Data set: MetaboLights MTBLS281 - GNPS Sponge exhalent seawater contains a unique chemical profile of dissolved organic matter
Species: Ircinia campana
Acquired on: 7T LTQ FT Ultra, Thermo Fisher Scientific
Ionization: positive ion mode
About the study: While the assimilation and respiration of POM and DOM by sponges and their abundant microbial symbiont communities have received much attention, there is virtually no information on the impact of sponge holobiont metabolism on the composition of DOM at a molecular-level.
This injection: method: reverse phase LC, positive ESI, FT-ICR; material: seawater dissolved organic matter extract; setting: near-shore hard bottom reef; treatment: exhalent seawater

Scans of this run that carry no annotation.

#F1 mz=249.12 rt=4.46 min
231.008 [1000] 230.154 [172] 232.046 [157] 202.999 [91] 205.133 [91] 221.205 [75] 207.079 [67] 188.988 [66] 203.985 [64] 193.092 [43] 213.040 [42]

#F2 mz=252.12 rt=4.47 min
234.099 [1000] 233.101 [201] 206.110 [109] 235.066 [104] 208.161 [62] 192.068 [55]

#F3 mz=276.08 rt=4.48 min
258.080 [1000] 259.093 [332] 232.140 [318] 257.194 [242] 231.098 [194] 230.184 [193] 216.197 [181] 214.229 [152] 204.194 [129] 240.235 [101] 248.098 [97] 188.118 [91] 161.997 [74] 212.024 [72] 234.074 [71] 244.058 [67] 217.150 [67] 247.253 [64] 166.084 [57] 190.123 [56] 202.068 [56] 203.141 [51]

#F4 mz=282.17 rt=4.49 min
264.049 [1000] 236.197 [235] 238.169 [159] 265.060 [132] 222.075 [131] 220.185 [76] 254.082 [74] 218.140 [63] 246.110 [54] 194.198 [49] 240.074 [44]

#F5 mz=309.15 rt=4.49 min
291.110 [1000] 292.128 [228] 263.120 [160] 290.259 [133] 273.168 [104] 264.157 [99] 265.123 [92] 247.157 [69] 248.179 [67] 299.936 [63] 249.124 [55] 281.101 [52]

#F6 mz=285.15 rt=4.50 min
267.039 [1000] 239.127 [173] 268.025 [173] 214.899 [118] 257.096 [101] 241.084 [101] 266.190 [92] 249.027 [91] 197.188 [89] 221.200 [62] 211.185 [61] 225.075 [59] 225.997 [44] 213.152 [42]

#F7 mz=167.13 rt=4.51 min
110.999 [1000] 124.973 [470] 149.027 [365] 125.958 [236] 140.033 [229] 149.990 [225] 139.105 [111] 120.998 [95] 123.929 [42]

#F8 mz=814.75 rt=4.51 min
796.113 [1000] 779.485 [366] 770.168 [234] 508.198 [230] 777.924 [227] 449.989 [207] 668.991 [186] 738.896 [177] 427.064 [174] 413.255 [170] 734.812 [161] 411.185 [155] 630.348 [147] 473.305 [131] 369.982 [129] 774.113 [109] 752.946 [109] 607.446 [102] 505.660 [101] 391.372 [99] 412.088 [95] 752.229 [90]

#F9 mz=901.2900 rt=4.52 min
883.200 [1000] 881.969 [503] 764.988 [432] 790.487 [334] 836.925 [315] 865.407 [270] 839.058 [264] 662.634 [248] 601.174 [246] 315.058 [215] 611.150 [188] 685.616 [159] 357.393 [153] 827.166 [134] 575.570 [132] 856.946 [122] 431.204 [117] 711.624 [116] 821.529 [110] 792.196 [67] 420.203 [66] 736.209 [49]

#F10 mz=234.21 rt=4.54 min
174.077 [1000] 216.104 [180] 156.071 [141]

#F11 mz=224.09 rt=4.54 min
205.993 [1000] 150.014 [720] 147.994 [498] 205.123 [419] 148.952 [274] 178.008 [232] 101.885 [205] 207.017 [182] 177.062 [160] 180.061 [118] 164.119 [115] 181.970 [107] 165.065 [98] 182.848 [96] 209.177 [90] 166.050 [85] 181.007 [83] 196.133 [78] 167.093 [74] 179.032 [58] 167.985 [57] 103.023 [46]

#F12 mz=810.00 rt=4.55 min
791.873 [1000] 791.154 [745] 793.281 [471] 774.399 [463] 773.224 [399] 536.796 [348] 437.139 [320] 451.249 [276] 700.928 [207] 523.263 [189] 648.339 [181] 423.143 [171] 686.579 [169] 488.578 [167] 403.303 [151] 660.229 [145] 730.313 [142] 792.474 [142] 698.865 [122] 693.077 [119] 548.845 [113] 679.203 [111]
